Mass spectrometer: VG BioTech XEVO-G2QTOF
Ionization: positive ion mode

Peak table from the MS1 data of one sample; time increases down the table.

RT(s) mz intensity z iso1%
154 135.102 1.6e2 - -
154 985.344 1.3e2 - -
154 266.156 1.0e2 - -
154 130.046 1.0e2 - -
155 199.991 1.5e2 - -
155 158.001 1.1e2 - -
155 156.964 1.5e2 - -
155 139.035 2.4e2 - -
155 129.016 2.1e2 - -
155 154.992 2.0e2 - -
155 153.094 1.3e2 - -
155 168.065 2.8e2 - -
155 149.931 1.2e2 - -
155 257.650 1.1e2 - -
155 113.963 1.5e2 - -
155 148.062 1.3e2 - -
155 485.211 1.2e2 - -
155 111.520 1.2e2 - -
156 157.011 1.3e2 - -
156 984.376 2.9e2 - -
156 129.019 2.7e2 - -
156 154.988 1.8e2 - -
156 984.352 3.1e2 - -
156 89.506 1.9e2 - -
156 99.080 1.3e2 - -
156 111.020 3.1e2 - -
156 266.167 1.3e2 - -
156 147.931 1.3e2 - -
156 188.959 1.2e2 - -
156 127.075 1.1e2 - -
156 852.324 1.0e2 - -
157 792.291 2.4e2 - -
157 146.116 1.8e2 - -
157 160.094 1.0e2 - -
157 985.355 1.8e2 - -
157 229.157 1.4e2 - -
157 142.122 1.3e2 - -
157 159.963 1.0e2 - -
157 202.951 3.4e2 - -
157 646.271 1.9e2 - -
157 207.066 1.9e2 - -
157 90.505 1.1e2 - -
157 984.367 3.5e2 - -
157 171.993 2.8e2 - -
157 646.242 1.6e2 - -
157 102.034 1.3e2 - -
157 182.960 1.1e2 - -
157 202.955 2.7e2 - -
157 1014.363 1.8e2 - -
157 169.088 1.3e2 - -
157 322.155 1.2e2 - -
158 184.991 1.2e2 - -
158 151.035 1.1e2 - -
158 139.004 1.1e2 - -
158 171.990 2.7e2 - -
158 158.005 1.5e2 - -
158 156.964 1.4e2 - -
158 277.106 1.1e2 - -
158 356.100 1.6e2 - -
158 258.134 1.5e2 - -
159 239.145 1.3e2 - -
159 142.091 1.2e2 - -
159 154.987 1.6e2 - -
159 726.226 2.6e2 - -
160 137.059 2.5e2 - -
160 723.182 1.8e2 - -
160 727.242 1.2e2 - -
160 490.258 1.0e2 - -
160 711.172 1.0e2 - -
160 736.148 3.3e2 - -
160 705.151 3.2e2 - -
160 182.988 2.2e2 - -
160 518.128 1.3e2 - -
160 1417.389 1.2e2 - -
161 745.133 2.1e2 - -
161 724.195 1.8e2 - -
161 763.099 1.2e2 - -
163 273.055 1.4e2 - -
164 726.182 1.3e2 - -
164 691.174 2.8e2 - -
164 154.991 1.9e2 - -
164 165.053 1.6e2 - -
164 718.141 1.2e2 - -
164 169.049 2.6e2 - -
164 692.199 2.0e2 - -
164 158.002 1.4e2 - -
164 198.154 1.3e2 - -
164 394.590 1.1e2 - -
165 186.954 2.6e2 - -
165 705.158 2.1e2 - -
165 661.168 1.0e2 - -
165 763.113 1.6e2 - -
165 762.094 1.1e2 - -
165 726.245 1.8e2 - -
165 630.238 1.3e2 - -
165 184.988 1.0e2 - -
166 748.170 1.3e2 - -
166 387.101 1.0e2 - -
166 803.135 2.9e2 - -
166 808.125 2.8e2 - -
166 129.020 2.3e2 - -
166 736.160 2.3e2 - -
166 182.981 1.4e2 - -
166 808.095 2.4e2 - -
166 113.964 1.9e2 - -
166 762.127 1.7e2 1 50
166 386.603 1.2e2 - -
166 110.521 1.1e2 - -
166 693.182 1.1e2 - -
166 708.196 3.0e2 - -
166 727.215 2.7e2 - -
166 141.958 2.2e2 - -
166 394.586 1.8e2 - -
166 725.191 1.2e2 - -
166 801.135 1.2e2 - -
166 382.056 1.1e2 - -
166 712.187 1.0e2 - -
167 308.086 1.1e2 - -
167 660.184 3.0e2 - -
167 171.991 1.6e2 - -
168 914.291 3.4e2 - -
168 273.065 2.7e2 - -
168 144.082 1.1e2 - -
168 209.086 1.4e2 - -
168 149.929 1.0e2 - -
168 199.989 1.0e2 - -
168 209.092 2.5e2 - -
168 159.091 1.9e2 - -
168 192.065 1.7e2 - -
168 413.139 1.2e2 - -
170 112.017 1.6e2 - -
170 181.086 1.6e2 - -
170 179.038 1.6e2 - -
170 762.110 1.4e2 - -
170 142.121 1.1e2 - -
170 154.989 2.1e2 - -
170 137.059 1.3e2 - -
171 179.031 2.5e2 - -
171 723.170 2.2e2 - -
171 748.152 1.6e2 - -
171 202.958 1.5e2 - -
171 383.057 1.2e2 - -
172 723.184 2.5e2 - -
172 355.091 2.0e2 - -
173 724.191 2.0e2 - -
173 735.664 1.7e2 - -
173 739.169 1.5e2 - -
173 727.227 1.3e2 - -
173 127.074 1.3e2 - -
173 266.162 3.5e2 - -
173 736.660 2.8e2 2 75
173 1417.377 2.2e2 1 84
173 721.167 2.0e2 - -
173 601.079 1.2e2 - -
174 487.122 3.1e2 - -
174 531.116 2.3e2 - -
174 447.125 2.0e2 - -
174 706.158 1.8e2 - -
174 113.965 1.7e2 - -
174 724.222 1.2e2 - -
175 659.167 1.9e2 - -
175 130.063 1.3e2 - -
175 148.058 1.2e2 - -
175 745.150 1.1e2 - -
175 266.149 2.2e2 - -
175 184.987 1.6e2 - -
176 128.949 2.6e2 - -
176 89.506 2.2e2 - -
176 169.979 1.5e2 - -
176 724.204 1.1e2 - -
176 171.149 1.0e2 - -
177 726.241 1.3e2 - -
177 339.051 1.2e2 - -
177 182.986 2.4e2 - -
177 305.064 1.3e2 - -
177 156.968 1.1e2 - -
178 112.017 3.5e2 - -
178 186.952 2.7e2 - -
178 337.088 2.5e2 - -
178 179.030 2.0e2 - -
178 157.050 1.3e2 - -
178 173.077 1.2e2 - -
178 153.124 1.2e2 - -
178 449.038 1.1e2 - -
178 181.050 3.4e2 - -
178 171.992 2.3e2 - -
178 309.098 1.9e2 - -
178 396.132 1.7e2 - -
178 370.086 1.5e2 - -
179 726.225 1.2e2 - -
179 613.177 3.0e2 - -
179 135.044 2.1e2 - -
179 595.166 2.0e2 - -
180 393.048 2.2e2 - -
180 487.128 1.6e2 - -
180 308.089 1.5e2 - -
181 169.980 2.5e2 - -
181 594.270 1.4e2 - -
181 517.141 2.9e2 - -
181 265.159 2.1e2 - -
181 102.036 1.5e2 - -
181 449.141 1.0e2 - -
181 141.957 2.9e2 - -
181 202.950 2.1e2 - -
181 142.121 1.9e2 - -
181 154.991 1.7e2 - -
181 693.196 1.3e2 - -
181 153.092 1.2e2 - -
182 186.957 2.5e2 - -
183 454.020 3.4e2 - -
183 498.018 1.8e2 - -
183 191.069 1.7e2 - -
183 225.146 1.2e2 - -
183 762.122 3.4e2 - -
183 145.063 2.3e2 - -
184 561.599 1.9e2 - -
184 382.057 1.6e2 - -
184 238.052 1.6e2 - -
184 1090.257 1.5e2 - -
184 914.701 1.3e2 - -
184 1063.283 1.2e2 - -
184 149.928 1.0e2 - -
185 135.044 2.7e2 - -
185 338.101 2.1e2 - -
185 382.069 1.6e2 - -
185 1119.222 1.4e2 - -
185 517.120 1.3e2 - -
185 129.055 1.1e2 - -
186 338.086 1.9e2 - -
186 723.184 1.8e2 - -
186 747.149 1.7e2 - -
186 1114.203 1.5e2 - -
186 852.103 1.1e2 - -
187 171.101 2.1e2 - -
187 475.261 1.6e2 - -
187 579.276 1.0e2 - -
189 270.003 2.0e2 - -
189 148.060 1.3e2 - -
189 130.049 1.3e2 - -
190 474.263 2.9e2 - -
190 758.223 1.4e2 - -
190 171.994 1.3e2 - -
190 474.248 3.2e2 - -
190 238.056 2.3e2 - -
190 179.037 2.2e2 - -
190 757.206 1.6e2 - -
190 133.063 1.6e2 - -
190 693.188 1.4e2 - -
190 498.004 1.3e2 - -
190 559.617 1.2e2 - -
191 710.188 1.7e2 - -
191 560.104 1.4e2 - -
191 111.021 1.5e2 - -
192 374.074 2.0e2 - -
192 484.208 1.6e2 - -
192 130.047 1.2e2 - -
192 199.985 1.0e2 - -
192 182.983 2.4e2 - -
192 325.070 2.1e2 - -
192 611.153 1.9e2 - -
192 165.044 1.7e2 - -
192 535.156 1.5e2 - -
192 207.144 1.9e2 - -
192 113.964 1.5e2 - -
193 641.164 1.4e2 - -
193 157.999 1.1e2 - -
193 594.260 2.2e2 - -
193 710.199 1.9e2 - -
193 515.125 1.4e2 - -
193 156.966 1.0e2 - -
193 128.950 2.2e2 - -
193 470.229 1.5e2 - -
194 473.260 2.3e2 - -
194 474.243 1.7e2 - -
194 158.003 1.4e2 - -
194 113.961 1.0e2 - -
194 207.136 3.1e2 - -
194 167.106 1.6e2 - -
194 225.147 1.5e2 - -
194 210.144 1.3e2 - -
195 147.032 1.2e2 - -
195 141.958 2.1e2 - -
195 200.124 1.8e2 - -
196 441.110 3.2e2 - -
196 127.075 2.1e2 - -
196 517.139 1.7e2 - -
196 186.953 1.6e2 - -
196 456.072 1.3e2 - -
196 111.983 1.2e2 - -
196 484.190 1.2e2 - -
197 169.975 3.0e2 - -
198 295.107 1.8e2 - -
198 515.114 1.2e2 - -
198 517.131 2.0e2 - -
198 424.184 1.5e2 - -
198 171.098 1.3e2 - -
199 169.977 3.1e2 - -
199 147.928 1.1e2 - -
199 148.063 1.0e2 - -
199 142.123 1.2e2 - -
200 199.985 1.3e2 - -
200 356.116 1.3e2 - -
200 595.174 3.0e2 - -
200 141.960 1.6e2 - -
200 425.084 1.6e2 - -
200 111.019 3.4e2 - -
200 128.950 1.6e2 - -
200 408.634 1.5e2 - -
200 185.115 1.5e2 - -
200 183.101 1.1e2 - -
200 182.981 2.3e2 - -
200 393.066 1.4e2 - -
201 171.992 2.0e2 - -
201 199.990 1.8e2 - -
201 536.248 1.0e2 - -
201 710.193 2.2e2 - -
201 127.075 1.7e2 - -
201 469.141 1.6e2 - -
201 158.004 1.2e2 - -
201 165.093 1.1e2 - -
201 578.261 2.8e2 - -
201 399.629 2.3e2 - -
201 504.272 1.6e2 - -
201 395.071 1.3e2 - -
201 325.069 1.2e2 - -
201 182.992 1.0e2 - -
201 128.948 2.2e2 - -
202 535.203 1.5e2 - -
202 322.146 1.2e2 - -
202 502.245 2.0e2 - -
202 186.959 1.5e2 - -
202 141.957 1.2e2 - -
203 470.153 2.9e2 - -
203 175.147 2.3e2 - -
203 217.541 1.5e2 - -
203 450.058 1.1e2 - -
203 450.036 2.4e2 - -
203 374.074 2.3e2 - -
203 377.079 1.9e2 - -
203 747.151 1.6e2 - -
203 89.504 1.3e2 - -
204 157.050 3.5e2 - -
204 209.150 3.3e2 - -
204 761.100 3.1e2 - -
204 558.609 2.0e2 - -
204 148.061 1.3e2 - -
204 502.257 1.2e2 - -
205 288.017 2.9e2 - -
205 270.006 2.2e2 - -
205 552.118 1.3e2 - -
207 175.076 2.7e2 - -
207 534.199 2.0e2 - -
207 177.054 2.2e2 - -
207 147.116 1.7e2 - -
208 123.079 1.9e2 - -
208 515.120 1.7e2 - -
208 707.190 3.0e2 - -
208 440.110 3.0e2 - -
208 169.980 1.6e2 - -
208 119.084 1.6e2 - -
208 95.085 1.5e2 - -
208 213.075 1.4e2 - -
208 611.156 1.4e2 - -
208 369.193 1.2e2 - -
209 209.155 3.1e2 - -
209 113.059 1.8e2 - -
209 142.123 1.6e2 - -
209 572.186 2.5e2 - -
209 202.948 2.5e2 - -
209 611.173 1.9e2 - -
209 400.223 1.7e2 - -
209 184.983 1.3e2 - -
209 535.141 1.0e2 - -
210 595.168 2.6e2 - -
210 421.141 2.0e2 - -
210 112.019 1.9e2 - -
210 421.153 2.2e2 - -
210 188.957 1.5e2 - -
210 709.190 1.5e2 - -
210 167.106 1.5e2 - -
210 459.200 1.2e2 - -
211 215.076 2.2e2 - -
211 433.115 1.1e2 - -
212 165.048 1.2e2 - -
212 322.151 1.1e2 - -
212 156.965 1.0e2 - -
212 197.119 3.1e2 - -
212 205.089 1.7e2 - -
212 371.148 1.4e2 - -
213 361.096 1.1e2 - -
213 173.133 1.2e2 - -
215 158.002 1.5e2 - -
215 184.987 1.4e2 - -
215 127.073 1.5e2 - -
215 182.967 1.4e2 - -
215 141.090 1.3e2 - -
216 112.015 1.8e2 - -
216 137.059 1.3e2 - -
216 175.149 1.2e2 - -
216 236.178 1.6e2 - -
